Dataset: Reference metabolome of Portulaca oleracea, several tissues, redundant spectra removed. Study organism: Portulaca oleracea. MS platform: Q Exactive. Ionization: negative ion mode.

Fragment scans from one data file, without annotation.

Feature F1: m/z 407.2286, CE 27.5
59.0125 (I=897)
71.0126 (I=137)
85.0282 (I=78)
96.9588 (I=226)
101.0232 (I=123)
113.0232 (I=55)
241.0019 (I=269)
283.0132 (I=107)
327.0026 (I=232)
407.2283 (I=1000)

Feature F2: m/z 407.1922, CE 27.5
59.0125 (I=1000)
71.0125 (I=29)
96.9589 (I=55)
101.0231 (I=28)
241.0022 (I=67)
283.0121 (I=23)
327.0029 (I=53)

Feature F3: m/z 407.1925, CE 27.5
59.0125 (I=429)
71.0125 (I=222)
89.0232 (I=251)
101.0232 (I=131)
113.0234 (I=86)
119.0340 (I=86)
165.1278 (I=149)
183.1384 (I=647)
227.1285 (I=1000)
407.1901 (I=295)

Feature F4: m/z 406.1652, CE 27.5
74.0234 (I=284)
86.0236 (I=142)
99.0550 (I=271)
128.0343 (I=692)
143.0452 (I=1000)
179.0454 (I=238)
210.0876 (I=284)
254.0780 (I=611)
272.0888 (I=672)
406.1649 (I=892)

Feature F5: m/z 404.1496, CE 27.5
74.0235 (I=226)
99.0552 (I=205)
128.0343 (I=565)
143.0453 (I=816)
160.0064 (I=219)
179.0456 (I=158)
210.0875 (I=170)
254.0779 (I=282)
272.0888 (I=374)
306.0763 (I=1000)

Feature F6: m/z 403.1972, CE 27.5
59.0125 (I=1000)
61.9869 (I=612)
71.0126 (I=270)
78.9576 (I=287)
91.0388 (I=279)
96.9590 (I=310)
171.1019 (I=284)
211.1329 (I=290)
229.1437 (I=209)
329.2328 (I=972)

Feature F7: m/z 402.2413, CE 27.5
78.9578 (I=1000)
96.9685 (I=119)
402.2407 (I=237)

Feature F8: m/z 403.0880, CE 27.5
59.0126 (I=145)
72.9918 (I=271)
78.9577 (I=239)
85.0283 (I=119)
87.0073 (I=108)
93.0333 (I=510)
137.0233 (I=522)
173.0447 (I=355)
191.0554 (I=1000)
247.0464 (I=131)

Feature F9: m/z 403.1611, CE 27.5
59.0125 (I=1000)
71.0125 (I=563)
85.0283 (I=116)
89.0232 (I=580)
101.0232 (I=299)
113.0234 (I=207)
119.0340 (I=236)
179.1069 (I=398)
223.0972 (I=828)
223.1320 (I=276)

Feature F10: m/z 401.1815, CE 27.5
59.0125 (I=120)
71.0125 (I=56)
89.0232 (I=44)
113.0233 (I=40)
177.1276 (I=66)
195.1383 (I=1000)
196.1415 (I=72)
239.1285 (I=871)
240.1317 (I=64)
263.1285 (I=35)

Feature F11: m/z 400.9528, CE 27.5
71.0125 (I=147)
72.9918 (I=46)
85.0282 (I=118)
87.0075 (I=284)
111.0077 (I=651)
115.0026 (I=387)
133.0133 (I=1000)
134.0166 (I=29)
191.0191 (I=651)
192.0222 (I=27)

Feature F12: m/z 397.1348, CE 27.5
59.0125 (I=999)
71.0125 (I=1000)
85.0282 (I=228)
89.0231 (I=739)
101.0232 (I=814)
113.0232 (I=339)
119.0339 (I=277)
125.0233 (I=244)
235.0820 (I=231)
397.1348 (I=756)

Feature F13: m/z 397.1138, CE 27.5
59.0125 (I=234)
71.0125 (I=121)
85.0283 (I=77)
132.0205 (I=177)
134.0363 (I=302)
160.0157 (I=780)
175.0392 (I=1000)
193.0499 (I=304)
217.0500 (I=188)
267.0718 (I=144)

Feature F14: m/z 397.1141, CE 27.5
59.0125 (I=199)
71.0126 (I=106)
132.0207 (I=142)
134.0363 (I=259)
160.0157 (I=664)
175.0392 (I=1000)
176.0439 (I=77)
193.0500 (I=350)
217.0502 (I=189)
267.0722 (I=171)

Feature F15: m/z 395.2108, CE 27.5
79.9561 (I=26)
96.9589 (I=1000)
395.2108 (I=366)

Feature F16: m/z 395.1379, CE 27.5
59.0125 (I=33)
71.0126 (I=47)
79.9561 (I=52)
85.0282 (I=49)
96.9589 (I=1000)
129.0183 (I=26)
177.0397 (I=76)
241.0018 (I=21)
256.9971 (I=399)
395.1378 (I=827)

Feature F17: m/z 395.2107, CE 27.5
96.9589 (I=1000)
395.2105 (I=321)

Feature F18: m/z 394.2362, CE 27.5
78.9578 (I=1000)
96.9684 (I=32)
394.2361 (I=225)

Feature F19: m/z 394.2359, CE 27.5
61.9870 (I=106)
78.9577 (I=1000)
96.9684 (I=32)
394.2359 (I=217)

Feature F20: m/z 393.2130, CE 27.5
59.0125 (I=1000)
71.0125 (I=97)
89.0231 (I=116)
96.9587 (I=27)
101.0232 (I=47)
113.0232 (I=41)
119.0338 (I=41)

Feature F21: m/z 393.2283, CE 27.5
59.0124 (I=28)
71.0125 (I=1000)
71.0878 (I=23)
115.0025 (I=174)
277.2172 (I=894)
278.2206 (I=82)

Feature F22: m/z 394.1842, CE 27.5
61.9870 (I=1000)
78.9575 (I=24)
262.1181 (I=20)
309.2064 (I=31)
334.2092 (I=29)
394.1845 (I=38)

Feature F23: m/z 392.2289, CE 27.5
54.0834 (I=20)
59.0125 (I=311)
61.9870 (I=1000)
78.9578 (I=29)
166.8238 (I=22)
222.1140 (I=33)
374.2334 (I=65)

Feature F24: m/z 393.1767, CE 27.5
59.0125 (I=748)
71.0125 (I=703)
73.0282 (I=93)
85.0283 (I=106)
89.0232 (I=1000)
101.0232 (I=414)
113.0233 (I=130)
131.0340 (I=445)
149.0446 (I=566)
191.0554 (I=213)

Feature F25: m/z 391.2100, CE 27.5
59.0125 (I=715)
119.0856 (I=171)
137.0963 (I=473)
171.1018 (I=852)
185.1176 (I=199)
193.0838 (I=185)
207.0995 (I=1000)
291.1962 (I=312)
309.2069 (I=805)
313.1782 (I=920)

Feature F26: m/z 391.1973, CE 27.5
59.0125 (I=1000)

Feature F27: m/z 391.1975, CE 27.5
59.0125 (I=1000)
71.0125 (I=382)
73.0282 (I=154)
85.0282 (I=129)
89.0232 (I=121)
101.0232 (I=292)
113.0233 (I=143)
141.0912 (I=228)
161.0446 (I=128)
349.1865 (I=330)

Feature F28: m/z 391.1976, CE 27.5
59.0125 (I=1000)
71.0125 (I=50)
89.0231 (I=49)
96.9591 (I=22)
101.0235 (I=39)
113.0236 (I=22)
119.0338 (I=33)
229.1443 (I=35)
391.1945 (I=38)

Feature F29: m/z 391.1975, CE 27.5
59.0125 (I=1000)
71.0126 (I=21)
78.9577 (I=28)
96.9592 (I=23)

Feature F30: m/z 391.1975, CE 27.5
59.0125 (I=1000)
71.0125 (I=226)
73.0282 (I=104)
89.0232 (I=105)
101.0232 (I=145)
113.0233 (I=143)
161.0447 (I=82)
187.1332 (I=136)
331.1765 (I=96)
349.1866 (I=185)

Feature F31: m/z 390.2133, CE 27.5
59.0125 (I=1000)
61.9870 (I=942)
71.0126 (I=154)
73.0284 (I=52)
85.0285 (I=60)
89.0230 (I=65)
96.9590 (I=127)
101.0233 (I=80)
113.0234 (I=65)
229.1807 (I=65)

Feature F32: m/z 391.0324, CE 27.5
67.0175 (I=33)
85.0282 (I=53)
87.0076 (I=37)
111.0077 (I=1000)
112.0111 (I=36)
129.0186 (I=32)
154.9973 (I=22)
191.0189 (I=39)
217.0155 (I=224)
391.0320 (I=585)

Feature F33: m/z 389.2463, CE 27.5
59.0125 (I=1000)
69.8094 (I=234)
70.7273 (I=237)
71.5040 (I=322)
77.7443 (I=243)
89.6974 (I=273)
159.3438 (I=257)
167.3490 (I=283)
285.9095 (I=264)
347.6720 (I=243)

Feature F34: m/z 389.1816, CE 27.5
59.0125 (I=281)
71.0125 (I=63)
89.0230 (I=38)
113.0232 (I=35)
165.1276 (I=209)
183.1383 (I=755)
184.1416 (I=51)
227.1284 (I=1000)
228.1320 (I=83)
251.1281 (I=41)

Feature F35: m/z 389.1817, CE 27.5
59.0125 (I=1000)
71.0125 (I=526)
85.0282 (I=158)
89.0231 (I=447)
101.0232 (I=308)
113.0233 (I=226)
119.0339 (I=244)
139.0754 (I=192)
193.0501 (I=160)
389.1844 (I=540)

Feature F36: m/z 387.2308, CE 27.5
59.0125 (I=1000)
71.0124 (I=779)
89.0233 (I=597)
101.0234 (I=618)
171.8994 (I=541)
225.1483 (I=826)
255.9572 (I=613)
278.8865 (I=586)
288.9563 (I=472)

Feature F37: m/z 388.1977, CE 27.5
59.0125 (I=218)
61.9870 (I=1000)
71.0128 (I=65)
78.9575 (I=60)
96.9590 (I=58)
135.1212 (I=47)
207.9476 (I=40)
278.0320 (I=49)

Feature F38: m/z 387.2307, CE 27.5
59.0125 (I=1000)
71.0125 (I=482)
101.0234 (I=559)
113.0231 (I=390)
192.2446 (I=290)
225.1493 (I=365)
254.1734 (I=321)
269.7406 (I=293)
289.9652 (I=379)
295.8415 (I=351)

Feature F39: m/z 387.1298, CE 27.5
59.0125 (I=1000)
71.0125 (I=73)
85.0285 (I=24)
89.0231 (I=35)
101.0232 (I=44)
108.0205 (I=58)
113.0233 (I=36)
123.0440 (I=40)
128.0341 (I=44)

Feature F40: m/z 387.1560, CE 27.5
107.0365 (I=100)
122.0600 (I=465)
132.0444 (I=84)
152.0708 (I=1000)
158.0238 (I=118)
162.0552 (I=58)
190.0502 (I=462)
222.0766 (I=414)
355.1297 (I=46)
387.1562 (I=841)

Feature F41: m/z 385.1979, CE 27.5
59.0125 (I=49)
61.9870 (I=1000)
130.0863 (I=42)

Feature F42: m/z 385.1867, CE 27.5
59.0125 (I=1000)
71.0125 (I=684)
85.0282 (I=127)
89.0232 (I=835)
101.0232 (I=393)
113.0233 (I=262)
119.0339 (I=358)
179.0557 (I=80)
205.1228 (I=534)
327.2180 (I=138)

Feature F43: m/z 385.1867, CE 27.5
57.0332 (I=49)
59.0125 (I=394)
71.0125 (I=140)
73.0283 (I=62)
85.0282 (I=139)
89.0232 (I=80)
101.0232 (I=68)
177.1277 (I=41)
195.1384 (I=80)
385.1868 (I=1000)

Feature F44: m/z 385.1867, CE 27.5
59.0125 (I=1000)
71.0125 (I=684)
85.0282 (I=127)
89.0232 (I=835)
101.0232 (I=393)
113.0233 (I=262)
119.0339 (I=358)
179.0557 (I=80)
205.1228 (I=534)
327.2180 (I=138)

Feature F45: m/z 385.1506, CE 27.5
59.0125 (I=1000)
69.0332 (I=207)
71.0125 (I=154)
89.0231 (I=162)
101.0233 (I=89)
113.0234 (I=81)
119.0339 (I=81)
179.1069 (I=106)
185.0083 (I=119)
205.1230 (I=95)

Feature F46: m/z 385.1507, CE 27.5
59.0125 (I=1000)
69.0333 (I=35)
71.0126 (I=25)
89.0232 (I=23)
97.0283 (I=25)
141.0184 (I=21)

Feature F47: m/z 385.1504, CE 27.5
59.0125 (I=1000)
69.0332 (I=94)
99.0074 (I=29)
185.0086 (I=55)

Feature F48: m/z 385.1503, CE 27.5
59.0125 (I=1000)
71.0125 (I=69)
85.0283 (I=22)
101.0233 (I=41)
113.0232 (I=38)
148.0519 (I=101)
161.0445 (I=74)
163.0756 (I=88)

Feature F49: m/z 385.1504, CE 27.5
59.0125 (I=1000)
71.0125 (I=54)
73.0282 (I=21)
85.0282 (I=21)
101.0232 (I=32)
113.0233 (I=28)
148.0521 (I=126)
161.0446 (I=71)
163.0756 (I=83)

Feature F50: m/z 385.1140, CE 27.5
59.0125 (I=198)
71.0125 (I=263)
75.0074 (I=197)
85.0282 (I=249)
99.0076 (I=99)
113.0233 (I=370)
135.0441 (I=120)
249.0612 (I=374)
267.0719 (I=1000)
385.1136 (I=315)

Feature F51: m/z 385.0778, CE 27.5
85.0282 (I=108)
93.0334 (I=256)
121.0284 (I=108)
137.0234 (I=112)
139.0392 (I=161)
149.0235 (I=236)
173.0449 (I=198)
191.0555 (I=1000)
193.0136 (I=260)
385.0780 (I=192)

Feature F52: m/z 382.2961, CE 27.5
59.0125 (I=1000)

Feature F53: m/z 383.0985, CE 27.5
59.0125 (I=87)
69.0333 (I=1000)
97.0283 (I=205)
99.0076 (I=265)
141.0186 (I=50)
149.0235 (I=50)
164.0470 (I=64)
179.0703 (I=50)
185.0084 (I=495)
383.0981 (I=116)

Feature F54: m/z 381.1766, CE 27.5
59.0125 (I=1000)

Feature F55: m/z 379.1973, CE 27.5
59.0125 (I=1000)

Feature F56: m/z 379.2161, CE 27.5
79.9560 (I=21)
96.9589 (I=1000)
379.2158 (I=412)

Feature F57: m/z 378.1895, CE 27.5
61.9870 (I=1000)
78.9577 (I=23)
152.9946 (I=30)
378.1881 (I=47)

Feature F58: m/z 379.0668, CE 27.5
55.0175 (I=45)
69.0332 (I=1000)
79.0177 (I=22)
97.0283 (I=211)
99.0076 (I=267)
134.0364 (I=51)
141.0185 (I=98)
185.0085 (I=336)
193.0505 (I=40)
203.0190 (I=98)

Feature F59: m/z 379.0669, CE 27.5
55.0177 (I=41)
69.0332 (I=1000)
79.0176 (I=27)
97.0283 (I=190)
99.0076 (I=234)
134.0360 (I=55)
141.0182 (I=102)
185.0084 (I=398)
193.0498 (I=48)
379.0680 (I=22)

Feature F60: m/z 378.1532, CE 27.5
61.9870 (I=1000)
192.1154 (I=55)
220.1462 (I=371)
221.1539 (I=544)
236.1049 (I=477)
275.1644 (I=59)
293.1751 (I=106)
305.1236 (I=55)
360.1429 (I=67)
378.1530 (I=532)
